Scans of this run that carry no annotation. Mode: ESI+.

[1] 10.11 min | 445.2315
80.9471   5 | 87.0430   4 | 276.9411   3 | 288.1139   5 | 331.1729   6 | 374.3683   5 | 398.9536   4 | 399.2345   20 | 400.2559   5 | 442.2980   3 | 443.2476   4 | 443.2977   16 | 443.3346   14 | 445.2379   100

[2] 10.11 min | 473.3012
84.0428   7 | 142.9299   3 | 206.8893   5 | 242.2838   4 | 369.2192   4 | 371.1937   4 | 403.2041   4 | 425.9974   3 | 429.2674   3 | 432.9723   5 | 448.9992   4 | 455.4095   4 | 470.4020   3 | 471.2211   5 | 471.2489   6 | 471.3298   100 | 473.3045   32

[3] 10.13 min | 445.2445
98.9837   5 | 107.9668   5 | 187.1073   3 | 193.0877   7 | 290.2483   4 | 326.8822   4 | 372.2282   4 | 378.3385   4 | 399.2366   10 | 400.2342   3 | 400.2574   5 | 401.2422   3 | 442.3230   6 | 443.3347   25 | 443.4483   5 | 445.2430   100

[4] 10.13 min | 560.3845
88.0454   15 | 255.1466   17 | 282.2824   33 | 286.1342   17 | 336.9963   18 | 388.8822   16 | 457.2889   15 | 473.2903   15 | 479.3177   14 | 515.0084   15 | 515.2807   14 | 515.3230   63 | 516.3133   14 | 536.3572   21 | 557.4687   17 | 558.3505   14 | 558.3893   14 | 560.3818   100

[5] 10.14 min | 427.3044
90.9750   6 | 101.0575   6 | 140.9662   7 | 149.0952   4 | 168.0769   7 | 169.1550   6 | 171.1346   4 | 192.9740   4 | 203.0666   6 | 253.7724   6 | 265.9000   8 | 310.1974   7 | 381.2507   6 | 381.3314   5 | 386.9886   4 | 409.2696   4 | 425.2049   5 | 427.2993   100

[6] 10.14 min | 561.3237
105.0416   6 | 158.9703   7 | 199.0558   5 | 294.2802   6 | 301.7167   8 | 310.3311   5 | 336.7359   5 | 445.0979   7 | 446.2507   6 | 457.2766   9 | 458.2775   5 | 527.7372   5 | 557.7010   5 | 558.3436   5 | 559.3806   70 | 559.5143   28 | 559.7272   6 | 561.3287   100

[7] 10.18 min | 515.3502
80.9495   22 | 87.0429   7 | 117.0831   7 | 140.0393   8 | 158.0766   5 | 170.0845   6 | 190.9003   5 | 256.2663   11 | 283.2464   6 | 283.2736   6 | 371.2215   6 | 401.3958   5 | 444.3057   5 | 450.9448   7 | 513.3316   5 | 513.3884   23 | 513.4918   11 | 515.3506   100

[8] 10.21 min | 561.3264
175.0405   5 | 263.1421   5 | 282.2698   6 | 310.3046   6 | 324.2117   4 | 399.2376   4 | 457.2766   4 | 471.3326   5 | 494.9833   5 | 515.3156   12 | 516.3259   6 | 533.3210   6 | 536.8445   4 | 559.1331   6 | 559.2543   5 | 559.3815   89 | 559.5132   33 | 561.3230   100

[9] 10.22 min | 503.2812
203.1281   4 | 226.2467   5 | 234.1162   4 | 248.1711   4 | 276.8394   4 | 299.2586   4 | 363.2070   4 | 387.2615   4 | 405.2093   3 | 424.0438   4 | 437.1899   4 | 437.2350   4 | 457.2703   8 | 483.3466   4 | 501.3111   6 | 501.3467   8 | 501.3801   10 | 503.2846   100

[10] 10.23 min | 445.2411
90.9774   5 | 107.9656   4 | 158.9673   3 | 183.0617   4 | 184.8858   4 | 188.0082   3 | 190.1714   4 | 263.8612   6 | 285.1089   4 | 399.2402   14 | 400.2277   6 | 400.2549   3 | 407.1614   3 | 442.3682   5 | 443.2982   22 | 443.3279   23 | 443.3843   3 | 445.2415   100

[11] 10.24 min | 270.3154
85.0987   6 | 124.1188   7 | 172.0988   10 | 202.9607   6 | 226.1744   6 | 270.3121   100

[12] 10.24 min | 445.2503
172.1134   20 | 187.0393   18 | 249.1847   14 | 295.2449   13 | 341.1975   27 | 342.7799   20 | 354.2358   14 | 391.3172   15 | 399.2321   64 | 400.2415   14 | 442.3489   21 | 443.0212   13 | 443.3000   100

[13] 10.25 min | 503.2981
107.9714   70 | 133.1002   56 | 171.0599   47 | 299.1363   67 | 313.8008   60 | 357.1951   47 | 375.3333   63 | 409.1534   37 | 437.1876   70 | 437.2356   40 | 447.2642   51 | 457.2775   86 | 458.2875   81 | 497.3422   40 | 500.2917   47 | 501.2646   65 | 501.3381   56 | 501.3701   100

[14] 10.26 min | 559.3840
203.1333   4 | 224.0974   5 | 226.1188   4 | 243.2227   7 | 322.9816   5 | 372.2134   4 | 389.1726   4 | 457.2076   4 | 457.2815   12 | 469.2646   4 | 503.2895   4 | 515.3167   16 | 516.3361   6 | 537.3975   5 | 556.3755   5 | 557.3699   10 | 557.4500   5 | 559.3757   100

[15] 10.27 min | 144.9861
89.0691   5 | 98.1012   4 | 121.9311   4 | 121.9652   100 | 123.9673   3 | 131.9599   24 | 133.9561   3

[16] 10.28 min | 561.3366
129.0654   5 | 187.0935   5 | 310.3102   12 | 394.1827   5 | 426.9899   5 | 457.2569   5 | 481.2460   6 | 513.3557   9 | 515.1926   5 | 515.3054   8 | 516.3336   15 | 527.8925   7 | 547.3629   5 | 559.3796   100 | 559.4651   7 | 559.5126   35 | 559.5726   6 | 559.8201   5

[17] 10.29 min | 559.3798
80.9485   4 | 89.0590   6 | 162.9967   6 | 163.0294   4 | 261.1731   4 | 320.9726   5 | 342.7725   6 | 344.8182   4 | 395.2049   4 | 413.9793   5 | 457.2787   5 | 513.3660   5 | 515.3017   4 | 516.3282   5 | 556.3721   6 | 557.3095   6 | 557.3744   14 | 559.3832   100

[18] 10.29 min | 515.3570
85.1015   5 | 158.9620   11 | 178.9020   5 | 190.9013   4 | 216.1759   7 | 256.2537   5 | 271.1234   5 | 283.1322   4 | 308.8062   4 | 310.8067   6 | 332.8789   5 | 489.8065   4 | 495.3570   7 | 511.0739   4 | 513.3767   9 | 515.3539   100

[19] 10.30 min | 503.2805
89.9496   4 | 184.8927   6 | 235.1657   6 | 251.0556   5 | 253.1491   4 | 335.0728   3 | 337.1183   3 | 353.2292   5 | 399.2349   10 | 437.2007   9 | 456.9717   4 | 457.2748   15 | 472.2217   3 | 500.1210   3 | 500.3141   4 | 501.3026   3 | 501.3387   5 | 503.2840   100

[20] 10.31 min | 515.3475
176.1411   59 | 222.9778   61 | 226.9437   65 | 286.9933   52 | 288.9315   41 | 330.9785   85 | 334.7886   67 | 367.8034   41 | 393.3692   76 | 469.3295   52 | 469.3641   100 | 473.2790   67 | 474.9953   41 | 496.3568   35 | 512.3762   65 | 513.2856   74 | 513.3313   52 | 513.3937   89

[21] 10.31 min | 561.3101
139.0731   7 | 208.9352   8 | 226.9533   6 | 261.1312   5 | 311.3052   5 | 366.3228   6 | 387.2728   6 | 407.2159   7 | 476.9927   6 | 494.2258   6 | 504.4104   6 | 511.4803   6 | 515.3190   30 | 516.3169   5 | 556.7457   5 | 559.3814   100 | 559.5162   30 | 559.7709   8

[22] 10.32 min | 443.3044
142.0208   29 | 208.9577   23 | 341.1971   46 | 354.1833   35 | 389.7094   24 | 397.3612   25 | 399.2428   100 | 436.9308   18 | 441.0081   19 | 441.1880   21 | 441.3234   15 | 441.4850   16

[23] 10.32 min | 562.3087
158.9623   6 | 167.0712   6 | 220.8741   6 | 257.2078   6 | 304.2377   8 | 310.3100   26 | 310.9456   7 | 515.3097   16 | 516.3105   7 | 517.3298   11 | 533.6472   6 | 559.1627   12 | 559.3793   100 | 559.4539   7 | 559.5211   36 | 559.8698   10 | 560.3911   45 | 560.5295   27

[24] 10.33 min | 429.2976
226.9554   5 | 251.0523   6 | 293.1632   8 | 427.3060   100

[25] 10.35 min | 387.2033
146.0512   5 | 168.0725   5 | 242.0411   4 | 252.8723   4 | 283.1562   5 | 319.2190   3 | 320.8837   3 | 341.1877   3 | 341.2272   4 | 385.1333   3 | 385.2520   18 | 387.2009   100

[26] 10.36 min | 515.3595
126.0869   6 | 158.9585   3 | 177.1112   4 | 223.0478   5 | 255.2293   4 | 256.2566   5 | 283.0571   8 | 283.2615   8 | 329.2327   4 | 469.3216   6 | 471.2959   4 | 512.4069   5 | 515.3552   100

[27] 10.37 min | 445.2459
88.9985   5 | 90.9761   7 | 209.0646   7 | 280.9249   5 | 298.2586   5 | 299.9989   6 | 306.8846   5 | 341.1826   5 | 383.2371   5 | 383.2918   5 | 385.1695   6 | 399.0786   7 | 399.2320   14 | 400.2344   9 | 404.2719   5 | 443.2929   27 | 443.3398   19 | 445.2405   100

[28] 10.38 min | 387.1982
184.9825   5 | 201.0567   3 | 219.0515   3 | 243.2075   5 | 260.2035   4 | 269.0048   6 | 283.1574   4 | 318.1914   8 | 341.1597   6 | 341.1935   10 | 368.2572   7 | 380.9879   3 | 385.2560   24 | 387.1985   100

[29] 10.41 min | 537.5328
256.2635   6 | 274.8127   9 | 275.1563   6 | 277.0858   8 | 281.2978   34 | 282.2803   100 | 283.2810   45 | 284.2843   7 | 299.3048   34 | 300.3007   14 | 316.7987   6 | 336.8092   8 | 380.3310   7 | 478.3658   8 | 489.8076   7 | 532.3298   7 | 535.3182   10 | 537.5297   53

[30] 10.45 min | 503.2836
138.9047   5 | 233.1767   5 | 241.1093   4 | 331.1776   4 | 333.2077   5 | 367.1477   7 | 399.2401   4 | 416.2352   5 | 418.9856   4 | 438.2041   6 | 457.2763   25 | 459.8341   4 | 465.2643   5 | 485.3615   5 | 487.2954   4 | 501.2449   4 | 501.3388   11 | 503.2817   100

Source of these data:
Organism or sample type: Homo sapiens
MS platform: maXis impact HD
This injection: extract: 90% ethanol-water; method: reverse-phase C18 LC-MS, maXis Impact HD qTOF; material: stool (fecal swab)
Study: American Gut Phase 1 - Metabolomics
Repository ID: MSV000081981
